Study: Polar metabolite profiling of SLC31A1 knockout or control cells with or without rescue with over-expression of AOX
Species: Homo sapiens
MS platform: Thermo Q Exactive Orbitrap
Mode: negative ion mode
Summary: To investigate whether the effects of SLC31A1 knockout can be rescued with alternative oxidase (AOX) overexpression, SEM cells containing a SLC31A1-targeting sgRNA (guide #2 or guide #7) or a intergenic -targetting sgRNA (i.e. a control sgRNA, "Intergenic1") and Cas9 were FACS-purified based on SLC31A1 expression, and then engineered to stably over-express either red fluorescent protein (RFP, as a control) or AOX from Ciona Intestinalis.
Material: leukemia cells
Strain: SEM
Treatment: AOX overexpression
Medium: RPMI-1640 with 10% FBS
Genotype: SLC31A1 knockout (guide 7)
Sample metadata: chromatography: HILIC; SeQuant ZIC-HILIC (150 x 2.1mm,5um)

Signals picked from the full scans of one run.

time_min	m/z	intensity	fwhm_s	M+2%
5.02	350.976	1.4e8	109	-
5.02	308.981	5.3e7	106	-
5.02	276.988	3.5e7	83	-
5.02	260.992	3.3e7	101	-
5.02	258.000	7.7e6	6	-
5.02	87.997	5.5e6	9	-
5.04	398.959	5.6e6	68	-
5.04	396.961	1.9e8	107	-
5.04	274.980	8.5e6	100	-
5.04	204.979	6.2e6	95	-
5.04	395.175	4.2e6	9	-
5.04	795.942	3.0e6	24	-
5.04	235.978	2.1e6	13	-
5.06	307.023	2.8e6	105	-
5.07	307.989	7.5e7	102	-
5.07	200.018	2.4e7	104	-
5.07	351.979	2.1e7	107	-
5.07	199.010	1.9e7	104	-
5.07	227.005	1.9e7	102	-
5.07	172.023	9.1e6	104	-
5.07	215.995	7.5e6	89	-
5.07	398.968	5.3e6	16	-
5.07	205.974	2.8e6	43	-
5.09	259.978	2.4e8	110	-
5.09	122.991	5.8e7	40	-
5.09	171.988	6.0e6	104	-
5.09	98.743	5.0e6	90	-
5.09	174.002	3.2e6	28	-
5.09	184.023	2.3e6	15	-
5.12	395.968	3.9e8	105	-
5.12	169.992	1.2e8	113	-
5.12	230.990	3.8e7	105	-
5.12	138.020	3.3e7	96	-
5.12	261.980	2.5e7	102	-
5.12	213.992	2.5e7	104	-
5.12	394.993	1.3e7	12	-
5.12	107.991	8.1e6	117	-
5.12	216.979	7.2e6	98	-
5.12	275.973	5.9e6	95	-
5.12	185.969	5.9e6	92	-
5.12	138.988	5.4e6	6	-
5.12	94.996	4.7e6	12	-
5.12	188.984	3.1e6	6	-
5.12	215.988	2.6e6	9	-
5.12	200.984	2.2e6	7	-
5.12	228.997	1.7e6	15	-
5.13	394.882	2.1e6	12	-
5.14	397.964	3.1e7	90	-
5.14	245.982	8.3e6	93	-
5.14	171.015	6.0e6	102	-
5.14	162.002	5.5e6	99	-
5.14	177.979	4.6e6	55	-
5.14	201.002	2.2e6	15	-
5.14	168.046	1.8e6	13	-
5.14	156.001	1.6e6	6	-
5.16	257.945	3.3e6	16	-
5.16	258.977	7.8e6	9	-
5.16	272.002	6.7e6	13	-
5.16	173.007	2.1e6	7	-
5.19	275.013	1.6e7	20	-
5.19	362.993	1.3e7	18	-
5.19	153.993	8.5e6	6	-
5.19	758.971	6.0e6	10	-
5.21	269.039	8.0e6	15	-
5.21	398.961	4.5e6	16	-
5.21	394.897	3.6e6	12	-
5.21	228.013	2.6e7	18	-
5.21	212.018	2.2e6	7	-
5.24	198.015	4.9e6	16	-
5.24	258.095	3.5e6	5	-
5.24	138.990	3.2e6	12	-
5.24	262.984	2.1e6	13	-
5.24	395.180	2.0e6	6	-
5.26	395.000	3.7e6	18	-
5.28	258.010	5.2e6	6	-
5.31	245.015	2.9e6	16	-
5.34	80.965	3.0e6	21	-
5.34	363.997	2.0e6	15	-
5.36	89.024	2.9e7	10	-
5.36	130.087	3.6e6	43	-
5.39	137.105	1.8e6	41	-
5.41	258.010	3.5e6	18	-
5.41	138.020	2.2e7	89	-
5.41	394.931	2.7e6	86	-
5.44	122.991	2.1e7	41	-
5.46	94.981	2.1e6	31	-
5.49	151.981	3.0e6	74	-
5.49	138.990	1.8e6	12	-
5.58	257.872	2.1e6	9	-
5.58	394.757	1.9e6	12	-
5.63	257.970	4.1e6	6	-
5.63	177.041	3.4e6	21	-
5.63	306.967	1.8e6	38	-
5.68	153.992	3.2e6	7	-
5.68	230.982	2.5e6	7	-
5.71	258.092	1.8e6	9	-
5.76	112.988	2.4e6	28	-
5.78	139.989	6.3e6	10	-
5.78	111.009	2.5e6	43	-
5.83	89.024	3.5e7	7	-
5.83	129.019	8.4e6	34	-
5.83	99.009	3.6e6	31	-
5.85	191.020	1.9e6	43	-
5.85	145.014	1.6e6	16	-
5.88	233.031	2.7e6	31	-
5.90	190.036	2.1e6	31	-
5.90	395.000	2.1e6	21	-
5.93	139.989	5.8e6	10	-
5.93	257.970	3.2e6	7	-
5.95	258.010	2.2e6	21	-
5.95	89.024	3.0e7	28	-
5.95	153.992	2.3e6	18	-
5.98	142.999	3.5e6	38	-
5.98	138.002	2.6e6	95	-
6.10	257.996	3.0e6	18	-
6.10	394.756	1.8e6	9	-
6.12	181.992	3.6e6	147	-
6.14	426.938	9.5e6	71	-
6.15	139.989	3.8e6	7	-
6.25	395.177	1.7e6	15	-
6.42	87.885	4.3e6	83	-
6.45	257.996	2.5e6	9	-
6.47	395.000	1.8e6	22	-
6.54	395.948	2.2e6	24	-
6.77	128.035	2.9e6	9	-
6.82	75.009	3.4e6	4	-
6.84	128.035	2.8e7	21	-
6.84	129.019	4.6e6	24	-
6.87	89.024	2.5e7	15	-
6.87	119.035	1.2e7	25	-
6.87	172.025	2.4e6	24	-
6.89	364.992	3.5e7	22	8
6.89	586.994	4.2e6	9	15
6.92	75.009	1.3e7	7	-
6.94	89.024	2.6e7	4	-
6.96	391.034	4.2e6	14	3
6.96	383.048	3.3e6	20	-
6.97	362.994	9.0e6	31	-
6.99	115.004	3.3e6	27	-
6.99	99.009	1.8e6	7	-
7.07	191.020	1.9e7	34	1
7.07	129.019	1.3e7	36	-
7.07	333.019	1.6e6	27	-
7.09	461.075	1.7e6	27	-
7.09	114.056	5.5e6	16	-
7.12	274.000	3.1e6	17	-
7.14	105.019	2.5e7	6	-
7.16	394.966	6.9e7	3	9
7.16	257.982	1.8e7	3	14
7.16	306.986	1.0e7	3	7
7.16	229.987	1.8e6	3	9
7.19	367.007	2.4e6	60	-
7.19	99.009	1.8e6	30	-
7.21	261.062	2.9e7	31	2
7.26	171.030	7.0e6	31	-
7.26	219.032	3.6e6	18	1
7.26	305.033	1.8e6	25	-
7.29	233.031	2.1e6	42	-
7.49	323.063	3.4e6	29	-
7.51	147.030	2.7e6	90	-
7.59	94.981	4.1e6	39	-
7.59	433.080	1.6e6	13	-
7.64	130.015	9.7e6	26	-
7.66	131.035	3.0e6	14	-
7.66	88.004	2.7e6	25	-
7.66	363.038	2.3e6	14	-
7.66	277.038	2.1e6	16	-
7.69	89.024	5.1e6	6	-
7.71	103.004	2.3e7	8	-
7.71	173.009	7.9e6	36	-
7.79	96.970	2.6e6	7	-
7.81	335.043	4.5e7	10	2
7.81	334.047	1.2e7	10	-
7.81	367.070	2.4e6	9	-
7.81	355.053	2.0e6	24	-
7.81	369.014	1.8e6	9	4
7.84	163.025	2.6e8	13	1
7.84	103.004	7.0e7	13	1
7.84	195.051	1.1e7	15	-
7.84	327.058	9.3e6	10	3
7.84	349.040	1.7e6	12	-
7.86	307.048	3.8e7	7	1
7.86	337.059	9.9e6	6	-
7.86	306.052	8.5e6	8	-
7.86	336.063	2.4e6	6	-
7.86	185.009	1.7e6	12	-
7.89	135.024	2.5e6	7	-
7.89	308.067	1.8e6	10	-
7.91	309.064	7.2e6	10	-
7.91	339.075	2.0e6	7	-
7.91	341.019	1.6e6	7	14
7.91	165.041	7.6e7	13	1
7.94	135.030	5.4e8	12	1
7.94	279.053	4.2e7	9	-
7.94	278.057	1.0e7	9	-
7.94	75.009	6.1e6	12	-
7.94	117.019	2.7e6	16	-
7.94	146.018	2.6e6	4	-
7.94	226.997	2.5e6	33	36
7.94	177.041	2.0e6	15	-
7.94	208.986	1.6e6	43	-
7.96	115.004	4.0e6	4	-
7.96	320.999	1.9e6	10	22
7.96	299.062	1.6e6	8	-
7.99	245.043	4.3e6	10	-
7.99	135.036	3.0e6	7	-
7.99	134.988	1.6e6	7	-
8.01	309.047	1.1e7	18	2
8.01	281.052	1.0e7	12	2
8.01	96.970	5.7e6	24	-
8.01	71.014	4.0e6	7	-
8.04	291.036	1.0e7	11	-
8.04	180.991	7.0e6	12	-
8.04	142.999	4.2e6	31	-
8.04	98.967	2.4e6	37	-
8.04	144.007	1.9e6	24	-
8.04	383.047	1.8e6	7	-
8.06	145.014	8.4e8	13	1
8.06	115.004	2.1e7	15	-
8.06	191.020	1.8e7	15	-
8.06	337.042	5.9e6	13	-
8.06	182.988	2.5e6	12	-
8.09	129.019	1.3e7	6	-
8.09	87.009	6.7e6	10	-
8.09	71.014	5.0e6	10	-
8.09	99.009	2.8e6	12	-
8.09	179.056	2.2e6	12	-
8.11	190.036	1.2e7	21	-
8.11	363.038	3.0e6	12	-
8.11	161.009	1.9e6	42	-
8.11	145.023	1.7e6	15	-
8.16	289.038	1.8e6	19	-
8.16	129.019	1.0e7	9	-
8.19	257.982	1.6e6	3	13
8.26	231.051	3.3e6	15	1
8.26	169.014	2.1e6	17	-
8.33	394.966	2.0e7	3	9
8.33	257.982	3.0e6	3	15
8.33	306.986	2.5e6	3	9
8.38	391.089	2.0e6	15	3
8.39	138.020	5.9e6	65	-
8.41	309.064	9.9e6	10	-
8.41	337.059	4.4e6	11	-
8.41	89.024	4.1e6	16	-
8.41	87.009	3.5e6	6	-
8.41	308.068	2.3e6	10	-
8.44	394.966	4.1e7	3	9
8.44	335.043	7.3e6	3	-
8.44	306.986	5.8e6	3	9
8.44	257.982	5.7e6	3	14
8.44	75.009	2.1e6	16	-
8.44	334.047	2.0e6	3	-
8.46	99.009	1.9e6	4	-
8.49	165.041	1.7e8	15	1
8.49	339.075	1.7e7	12	2
8.49	311.062	3.4e6	13	5
8.49	335.063	2.9e6	18	-
8.51	338.078	4.3e6	12	-
8.51	87.009	3.1e6	4	-
8.56	130.051	1.6e6	12	-
8.59	94.981	3.6e6	19	-
8.64	101.024	3.5e6	24	-
8.64	124.007	2.4e6	4	-
8.66	245.031	2.8e6	21	-
8.66	365.054	2.6e6	17	-
8.66	349.059	4.0e6	6	-
8.66	265.057	3.5e6	20	-
8.66	119.035	2.3e6	15	-
8.71	339.058	3.4e6	18	-
8.73	175.016	1.0e7	13	-
8.73	341.073	2.5e6	13	-
8.73	175.009	1.8e6	6	-
8.76	124.007	1.8e7	13	-
8.78	359.043	1.6e7	28	-
8.78	300.040	6.6e6	10	5
8.78	358.047	3.5e6	33	-
8.81	175.017	1.9e7	9	-
8.81	174.963	7.3e6	19	-
8.81	175.035	6.4e6	13	-
8.81	175.085	6.0e6	7	-
8.81	257.982	1.9e6	4	-
8.83	351.058	6.8e7	20	3
8.83	177.029	2.9e7	25	-
8.83	175.031	1.5e7	16	-
8.83	174.017	5.2e6	31	-
8.88	175.025	2.5e9	25	-
8.88	115.004	5.9e7	25	1
8.88	394.965	3.6e7	3	10
8.88	87.009	1.6e7	30	-
8.88	306.985	5.2e6	3	5
8.88	331.072	4.5e6	65	-
8.88	257.981	4.2e6	4	21
8.88	373.040	3.6e6	28	-
8.88	99.009	3.5e6	55	-
8.88	71.014	3.0e6	16	-
8.88	112.988	2.9e6	28	-
8.88	570.999	1.7e6	4	-
8.88	86.001	1.7e6	15	-
8.91	127.004	8.5e6	31	-
8.91	346.057	8.0e6	10	-
8.91	522.088	6.0e6	10	4
8.91	113.024	4.5e6	30	-
8.91	178.032	2.4e6	25	-
8.96	409.099	4.3e6	36	5
8.96	175.008	1.6e6	6	-
8.98	360.047	1.8e6	25	-
9.03	145.062	2.0e6	13	-
9.05	195.051	2.3e6	15	-
9.07	391.089	2.4e6	25	-
9.08	129.019	8.4e6	25	-
9.10	406.009	2.1e6	9	-
9.13	111.009	4.4e6	53	-
9.13	247.046	2.2e6	25	-
9.18	174.964	2.1e6	16	-
9.20	367.053	1.2e7	37	-
9.20	175.035	5.5e6	36	-
9.20	277.944	4.1e6	12	-
9.20	175.036	2.3e6	12	-
9.22	375.038	2.4e6	25	-
9.25	323.063	2.7e6	33	-
9.28	94.981	5.3e6	46	-
9.28	305.052	2.5e6	30	-
9.30	321.047	2.1e6	21	-
9.35	277.057	9.2e6	37	-
9.35	128.035	5.2e6	7	-
9.35	335.063	2.4e6	16	-
9.40	146.046	4.4e7	12	1
9.43	138.020	4.6e6	34	-
9.45	174.041	2.6e6	10	-
9.48	94.981	5.0e6	10	-
9.50	435.079	9.9e6	15	-
9.52	75.009	9.6e6	6	-
9.52	96.970	4.5e6	16	-
9.52	244.059	2.4e6	12	-
9.55	182.059	4.0e6	15	-
9.60	75.009	1.3e7	4	-
9.60	304.061	9.1e6	12	5
9.62	506.059	1.8e6	13	10
9.62	503.055	1.8e7	12	9
9.65	123.999	1.7e6	44	-
9.67	394.966	2.2e7	3	9
9.67	385.063	4.0e6	43	-
9.67	257.982	3.6e6	3	-
9.67	306.986	3.0e6	3	9
9.67	75.009	9.4e6	9	-
9.70	111.009	7.6e6	6	-
9.70	85.030	2.7e6	10	-
9.72	87.009	1.5e7	4	-
9.72	171.007	1.2e7	12	-
9.72	94.981	5.0e6	12	-
9.72	89.024	3.2e6	36	-
9.75	101.024	4.1e6	6	-
9.75	117.019	2.9e6	10	-
9.75	363.034	2.8e6	12	-
9.75	381.045	2.2e6	12	-
9.77	148.033	3.5e6	9	-
9.77	339.058	1.6e6	14	-
9.77	275.041	1.6e6	27	-
9.80	111.009	1.1e7	6	-
9.82	87.009	2.1e7	12	-
9.85	426.023	1.9e7	14	3
9.85	101.024	4.9e6	6	-
9.87	147.030	7.4e7	19	1
9.87	191.020	6.3e7	22	1
9.87	129.019	5.1e7	21	1
9.87	209.031	2.1e7	21	2
9.87	401.058	1.0e7	16	4
9.87	419.069	8.4e6	15	4
9.87	99.009	6.8e6	24	-
9.87	117.019	6.3e6	7	-
9.87	383.047	6.1e6	17	-
9.87	391.033	3.9e6	13	-
9.87	83.014	2.7e6	12	-
9.89	409.044	9.5e6	13	4
9.89	427.054	8.3e6	13	5
9.89	408.048	2.4e6	13	-
9.89	426.056	1.9e6	13	-
9.89	165.041	6.4e6	24	-
9.89	606.076	2.9e6	13	-
9.89	164.057	2.5e6	22	-
9.94	94.981	4.8e6	10	-
9.97	75.009	8.6e6	7	-
9.97	341.073	3.3e6	27	-
9.97	231.051	1.9e6	9	-
9.97	123.999	1.7e6	6	-
9.99	138.020	3.6e6	113	-
10.02	425.039	4.3e6	13	-
10.02	407.028	3.6e6	13	-
10.06	423.023	6.4e6	9	-
10.07	163.025	2.9e7	15	1
10.07	207.015	2.6e7	15	1
10.07	75.009	1.9e7	12	-
10.09	105.019	7.5e6	15	-
10.09	415.037	4.7e6	13	-
10.12	123.999	1.6e6	8	-
10.29	363.002	1.8e6	13	-
10.30	105.019	1.6e7	8	-
10.30	170.994	2.5e6	14	-
10.30	177.004	2.4e6	17	-
10.30	123.999	1.8e6	11	-
